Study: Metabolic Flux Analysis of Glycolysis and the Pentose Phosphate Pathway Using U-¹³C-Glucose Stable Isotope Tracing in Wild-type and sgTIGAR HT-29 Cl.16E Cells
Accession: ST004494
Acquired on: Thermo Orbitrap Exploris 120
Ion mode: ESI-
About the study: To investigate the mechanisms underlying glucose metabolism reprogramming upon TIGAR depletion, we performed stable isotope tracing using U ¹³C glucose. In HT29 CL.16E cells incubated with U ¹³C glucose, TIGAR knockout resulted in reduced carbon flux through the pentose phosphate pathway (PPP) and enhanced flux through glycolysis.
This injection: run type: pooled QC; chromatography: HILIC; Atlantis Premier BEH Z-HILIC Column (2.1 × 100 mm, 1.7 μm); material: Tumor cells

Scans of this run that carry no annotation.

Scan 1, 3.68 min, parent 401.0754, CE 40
{118.982, 4}
{148.992, 9}
{160.992, 13}
{201.071, 32}
{202.079, 100}
{203.001, 4}
{203.087, 88}
{221.013, 10}
{383.065, 9}

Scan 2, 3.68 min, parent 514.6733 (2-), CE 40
{78.959, 8}
{201.071, 30}
{202.079, 100}
{202.978, 4}
{203.087, 84}
{205.167, 4}

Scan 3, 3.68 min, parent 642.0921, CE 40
{201.072, 31}
{202.079, 100}
{203.087, 81}
{285.846, 4}
{331.783, 4}
{470.008, 4}

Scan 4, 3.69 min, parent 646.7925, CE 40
{59.014, 38}
{116.973, 7}
{156.991, 31}
{201.071, 29}
{202.056, 7}
{202.079, 100}
{203.087, 80}
{254.882, 5}
{254.969, 4}
{352.863, 13}

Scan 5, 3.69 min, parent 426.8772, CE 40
{59.014, 10}
{132.946, 30}
{156.990, 5}
{201.072, 26}
{202.079, 100}
{203.087, 84}

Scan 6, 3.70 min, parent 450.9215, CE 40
{59.014, 100}
{156.991, 60}
{201.071, 17}
{202.079, 57}
{203.087, 45}

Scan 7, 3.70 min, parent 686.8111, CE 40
{59.014, 98}
{156.991, 46}
{201.071, 29}
{202.079, 100}
{203.087, 91}
{294.904, 27}
{392.880, 52}

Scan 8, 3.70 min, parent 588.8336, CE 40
{59.014, 73}
{156.991, 29}
{201.071, 27}
{202.079, 100}
{203.087, 71}
{294.903, 27}
{392.882, 12}

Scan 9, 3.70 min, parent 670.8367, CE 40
{59.014, 27}
{141.017, 16}
{201.071, 27}
{202.079, 100}
{203.087, 79}
{278.928, 18}
{376.907, 19}

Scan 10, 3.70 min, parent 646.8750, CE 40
{59.014, 100}
{156.991, 76}
{201.072, 14}
{202.079, 52}
{203.087, 47}
{254.969, 7}
{352.946, 6}

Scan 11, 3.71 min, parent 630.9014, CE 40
{59.014, 54}
{141.017, 47}
{156.990, 14}
{201.072, 27}
{202.079, 100}
{203.087, 76}
{238.994, 10}
{336.969, 4}

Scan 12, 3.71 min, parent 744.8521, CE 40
{59.014, 100}
{156.991, 84}
{201.072, 16}
{202.079, 58}
{203.087, 46}
{254.968, 12}
{352.946, 18}

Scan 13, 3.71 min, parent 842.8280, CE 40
{59.014, 100}
{156.991, 83}
{201.071, 20}
{202.079, 76}
{203.087, 66}
{254.968, 14}
{352.946, 24}
{450.920, 4}

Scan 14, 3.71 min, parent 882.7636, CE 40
{59.014, 99}
{156.991, 60}
{201.072, 27}
{202.054, 4}
{202.079, 100}
{202.103, 4}
{203.087, 100}
{294.904, 19}
{392.880, 59}
{490.858, 53}
{588.836, 7}

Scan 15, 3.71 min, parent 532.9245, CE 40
{59.014, 74}
{141.017, 73}
{156.991, 14}
{201.072, 30}
{202.079, 100}
{203.087, 79}

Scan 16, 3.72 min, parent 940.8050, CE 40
{59.014, 100}
{156.991, 85}
{201.072, 25}
{202.079, 92}
{203.087, 89}
{254.968, 13}
{352.945, 38}
{450.924, 12}
{722.047, 4}

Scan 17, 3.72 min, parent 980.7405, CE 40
{59.014, 71}
{156.991, 51}
{201.072, 30}
{202.079, 100}
{203.087, 92}
{294.903, 28}
{392.881, 20}
{490.856, 47}
{588.835, 22}

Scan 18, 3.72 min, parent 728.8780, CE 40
{59.014, 79}
{141.017, 67}
{156.991, 28}
{201.071, 24}
{202.079, 100}
{203.087, 84}
{238.994, 13}
{336.972, 14}

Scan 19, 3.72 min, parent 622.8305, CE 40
{59.014, 14}
{132.947, 39}
{156.991, 10}
{201.072, 32}
{202.079, 100}
{202.103, 5}
{203.087, 76}
{328.900, 6}

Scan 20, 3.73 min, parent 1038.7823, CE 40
{59.014, 96}
{156.991, 100}
{201.071, 27}
{202.079, 94}
{203.087, 84}
{254.969, 8}
{352.945, 47}
{450.923, 16}

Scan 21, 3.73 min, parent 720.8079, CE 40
{59.014, 22}
{132.946, 46}
{156.991, 11}
{201.071, 26}
{202.079, 100}
{203.087, 81}
{230.924, 7}
{328.900, 15}

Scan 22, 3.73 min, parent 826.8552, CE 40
{59.014, 60}
{141.017, 50}
{156.991, 23}
{201.072, 26}
{202.079, 100}
{203.087, 89}
{238.995, 11}
{336.971, 11}
{352.945, 5}

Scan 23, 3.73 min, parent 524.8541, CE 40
{59.014, 17}
{132.947, 46}
{156.991, 10}
{201.072, 28}
{202.079, 100}
{203.088, 90}

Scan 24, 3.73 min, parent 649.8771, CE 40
{59.014, 88}
{156.990, 39}
{158.989, 23}
{201.071, 35}
{202.056, 6}
{202.079, 100}
{203.087, 88}

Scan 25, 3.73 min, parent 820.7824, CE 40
{59.014, 24}
{132.946, 26}
{134.944, 16}
{156.991, 15}
{201.071, 30}
{202.079, 100}
{202.103, 6}
{203.087, 94}
{230.923, 5}
{328.900, 8}
{330.899, 14}
{428.873, 4}
{517.715, 4}

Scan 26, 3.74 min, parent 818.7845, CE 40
{59.014, 27}
{132.946, 51}
{156.990, 16}
{201.071, 28}
{202.079, 100}
{203.086, 91}
{328.901, 22}
{426.877, 7}

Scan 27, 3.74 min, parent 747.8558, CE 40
{59.014, 91}
{156.991, 54}
{158.989, 17}
{201.071, 29}
{202.079, 100}
{203.087, 67}
{256.966, 7}
{354.944, 9}
{356.943, 4}

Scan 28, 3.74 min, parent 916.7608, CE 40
{59.014, 25}
{132.946, 27}
{156.991, 9}
{201.072, 25}
{202.079, 100}
{203.087, 94}
{328.900, 15}
{426.876, 8}

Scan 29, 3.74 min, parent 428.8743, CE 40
{59.014, 18}
{132.946, 15}
{134.944, 25}
{156.991, 6}
{201.071, 28}
{202.079, 100}
{203.087, 76}

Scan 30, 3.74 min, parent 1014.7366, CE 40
{59.014, 16}
{132.946, 18}
{156.991, 14}
{201.072, 30}
{202.079, 100}
{203.087, 81}
{328.899, 11}
{426.877, 10}
{524.849, 7}

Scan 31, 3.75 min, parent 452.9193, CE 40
{59.014, 69}
{60.017, 14}
{61.989, 18}
{156.991, 17}
{157.995, 11}
{158.990, 6}
{201.072, 30}
{202.079, 100}
{203.087, 85}

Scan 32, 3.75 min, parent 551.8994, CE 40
{59.014, 55}
{156.991, 28}
{158.989, 11}
{201.071, 27}
{202.079, 100}
{203.087, 90}

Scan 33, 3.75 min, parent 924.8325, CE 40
{59.014, 35}
{141.017, 30}
{156.991, 17}
{201.071, 36}
{202.079, 100}
{202.103, 4}
{203.087, 87}
{238.995, 8}
{336.971, 12}

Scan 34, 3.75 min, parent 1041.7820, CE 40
{59.014, 43}
{156.991, 35}
{158.990, 7}
{201.072, 30}
{202.079, 100}
{203.087, 84}
{254.969, 5}
{352.944, 8}
{354.946, 8}
{452.918, 5}

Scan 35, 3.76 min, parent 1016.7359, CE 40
{59.014, 14}
{132.947, 9}
{134.944, 7}
{156.991, 10}
{201.072, 31}
{202.079, 100}
{203.087, 89}
{328.899, 8}
{330.898, 7}
{428.875, 6}

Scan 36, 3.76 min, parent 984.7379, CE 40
{59.014, 32}
{156.991, 16}
{201.071, 30}
{202.079, 100}
{203.087, 89}
{294.902, 4}
{296.902, 5}
{394.879, 5}
{492.853, 9}

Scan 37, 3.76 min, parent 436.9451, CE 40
{59.014, 62}
{141.017, 32}
{142.975, 4}
{156.991, 6}
{201.072, 36}
{202.079, 100}
{203.087, 91}

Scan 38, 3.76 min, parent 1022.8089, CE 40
{59.014, 26}
{141.017, 17}
{156.991, 12}
{201.071, 35}
{202.079, 100}
{203.087, 83}
{336.973, 9}
{352.946, 4}
{434.950, 6}

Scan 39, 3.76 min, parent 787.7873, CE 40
{59.014, 26}
{156.991, 8}
{201.026, 5}
{201.071, 26}
{202.079, 100}
{203.087, 76}
{394.881, 8}
{396.878, 5}

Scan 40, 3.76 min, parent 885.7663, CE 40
{59.014, 41}
{156.992, 17}
{201.072, 28}
{202.079, 100}
{203.087, 99}
{296.902, 5}
{392.882, 7}
{394.880, 9}
{492.856, 10}
{494.858, 5}

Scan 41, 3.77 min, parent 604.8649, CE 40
{59.014, 40}
{156.991, 30}
{201.072, 29}
{202.079, 100}
{203.087, 92}

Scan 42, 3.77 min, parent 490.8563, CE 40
{59.014, 63}
{156.991, 23}
{201.071, 28}
{202.079, 100}
{203.087, 96}
{294.903, 12}

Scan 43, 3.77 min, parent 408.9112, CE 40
{59.014, 66}
{156.991, 32}
{201.072, 31}
{202.079, 100}
{203.087, 86}

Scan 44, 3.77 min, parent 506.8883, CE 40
{59.014, 38}
{156.991, 21}
{201.072, 28}
{202.079, 100}
{203.087, 87}

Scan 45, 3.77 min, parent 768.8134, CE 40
{59.014, 27}
{141.017, 13}
{201.071, 28}
{202.079, 100}
{203.087, 85}
{278.929, 8}
{376.906, 23}
{474.882, 8}

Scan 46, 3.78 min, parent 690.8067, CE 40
{59.014, 24}
{156.992, 8}
{201.072, 26}
{202.079, 100}
{203.087, 75}
{296.903, 5}
{394.879, 9}
{396.878, 5}

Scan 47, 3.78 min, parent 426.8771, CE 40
{59.014, 24}
{132.947, 48}
{156.991, 7}
{201.072, 31}
{202.079, 100}
{203.087, 74}

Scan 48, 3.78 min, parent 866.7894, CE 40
{59.014, 25}
{141.017, 10}
{156.992, 4}
{201.071, 28}
{202.079, 100}
{203.087, 83}
{278.928, 12}
{376.906, 17}
{474.882, 15}

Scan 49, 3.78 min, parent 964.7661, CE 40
{59.014, 17}
{141.017, 9}
{156.992, 5}
{201.072, 30}
{202.079, 100}
{203.087, 86}
{278.930, 11}
{376.908, 8}
{474.884, 14}
{572.858, 7}

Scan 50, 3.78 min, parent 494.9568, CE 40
{59.014, 19}
{201.026, 27}
{201.072, 23}
{202.079, 100}
{202.103, 5}
{203.087, 80}

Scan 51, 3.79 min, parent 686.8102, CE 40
{59.014, 100}
{156.991, 46}
{201.071, 10}
{202.079, 34}
{203.087, 27}
{294.904, 22}
{392.880, 62}

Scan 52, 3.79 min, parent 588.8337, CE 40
{59.014, 100}
{156.991, 48}
{201.071, 13}
{202.079, 47}
{203.087, 41}
{294.904, 35}
{392.880, 14}

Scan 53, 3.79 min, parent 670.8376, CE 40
{59.014, 35}
{141.017, 12}
{201.072, 28}
{202.079, 100}
{203.087, 79}
{278.929, 14}
{376.906, 22}

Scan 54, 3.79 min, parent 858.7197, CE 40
{59.014, 11}
{132.946, 12}
{201.071, 27}
{202.079, 100}
{202.103, 5}
{203.087, 96}
{270.859, 7}
{368.835, 9}
{466.813, 9}

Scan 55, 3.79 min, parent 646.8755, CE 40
{59.014, 100}
{156.991, 87}
{201.072, 5}
{202.079, 24}
{203.087, 19}
{254.968, 13}
{352.944, 5}

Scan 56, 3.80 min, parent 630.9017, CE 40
{59.014, 100}
{141.017, 90}
{156.991, 27}
{201.071, 15}
{202.079, 56}
{203.087, 49}
{238.994, 16}
{336.970, 6}

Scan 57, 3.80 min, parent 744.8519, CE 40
{59.014, 100}
{156.991, 88}
{201.071, 4}
{202.079, 16}
{203.087, 13}
{254.968, 14}
{352.945, 16}

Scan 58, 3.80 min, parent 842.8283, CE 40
{59.014, 100}
{156.991, 89}
{201.071, 5}
{202.079, 15}
{203.087, 14}
{254.968, 15}
{352.945, 28}

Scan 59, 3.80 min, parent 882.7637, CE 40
{59.014, 100}
{156.991, 60}
{201.071, 13}
{202.079, 41}
{203.086, 37}
{294.903, 25}
{392.880, 58}
{490.857, 53}
{588.833, 9}

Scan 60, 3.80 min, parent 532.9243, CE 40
{59.014, 100}
{141.017, 81}
{156.991, 16}
{201.072, 17}
{202.079, 54}
{203.087, 44}
{238.995, 8}

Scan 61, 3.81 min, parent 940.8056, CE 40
{59.014, 100}
{156.991, 82}
{201.072, 6}
{202.079, 25}
{203.087, 21}
{254.968, 14}
{352.944, 38}
{450.919, 9}

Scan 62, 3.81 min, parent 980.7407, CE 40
{59.014, 100}
{156.991, 62}
{201.072, 14}
{202.079, 58}
{203.087, 50}
{294.903, 37}
{392.881, 28}
{490.857, 65}
{588.834, 34}

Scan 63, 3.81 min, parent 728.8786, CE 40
{59.014, 100}
{141.017, 87}
{156.991, 36}
{201.071, 19}
{202.079, 65}
{203.087, 60}
{238.994, 22}
{336.972, 15}

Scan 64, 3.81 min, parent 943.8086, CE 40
{59.014, 84}
{156.991, 56}
{158.990, 14}
{201.072, 26}
{202.079, 100}
{203.087, 86}
{254.968, 6}
{256.968, 7}
{352.946, 15}
{354.945, 15}
{498.861, 4}

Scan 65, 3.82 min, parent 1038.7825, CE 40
{59.014, 100}
{156.991, 91}
{201.072, 12}
{202.079, 48}
{203.086, 43}
{254.967, 13}
{352.945, 51}
{450.921, 19}

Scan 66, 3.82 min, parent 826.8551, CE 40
{59.014, 100}
{141.017, 82}
{156.991, 35}
{201.071, 31}
{202.079, 79}
{203.087, 80}
{238.994, 19}
{336.971, 24}

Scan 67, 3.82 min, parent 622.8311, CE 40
{59.014, 25}
{132.947, 54}
{156.991, 14}
{201.072, 28}
{202.079, 100}
{203.087, 87}
{230.924, 7}
{328.903, 8}

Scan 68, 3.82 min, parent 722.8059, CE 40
{59.014, 24}
{68.049, 4}
{132.946, 27}
{134.944, 24}
{156.991, 18}
{201.072, 32}
{202.079, 100}
{203.087, 89}
{232.922, 5}
{328.902, 6}
{330.897, 10}
{437.753, 4}

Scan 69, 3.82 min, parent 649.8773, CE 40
{59.014, 100}
{156.991, 51}
{158.989, 22}
{201.072, 15}
{202.079, 65}
{203.087, 48}

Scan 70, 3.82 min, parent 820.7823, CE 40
{59.014, 26}
{132.947, 21}
{134.943, 18}
{156.990, 18}
{201.071, 34}
{202.079, 100}
{203.087, 80}
{328.901, 8}
{330.897, 11}
{606.928, 4}
{641.588, 4}

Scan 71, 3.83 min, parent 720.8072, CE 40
{59.014, 28}
{132.947, 47}
{156.991, 17}
{201.071, 27}
{202.079, 100}
{203.087, 87}
{230.923, 6}
{328.901, 14}

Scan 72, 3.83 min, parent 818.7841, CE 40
{59.014, 20}
{132.947, 37}
{156.991, 14}
{201.071, 23}
{202.079, 100}
{203.087, 82}
{230.923, 4}
{328.901, 19}

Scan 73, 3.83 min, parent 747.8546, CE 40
{59.014, 100}
{156.991, 61}
{157.995, 4}
{158.989, 24}
{201.072, 28}
{202.079, 86}
{203.087, 70}
{254.969, 6}
{256.966, 8}
{352.944, 6}
{354.944, 7}

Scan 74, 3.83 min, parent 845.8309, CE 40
{59.014, 94}
{156.991, 65}
{158.988, 16}
{201.030, 5}
{201.072, 34}
{202.079, 100}
{203.087, 93}
{254.967, 5}
{352.945, 12}
{354.944, 14}
{378.071, 4}
{763.328, 4}
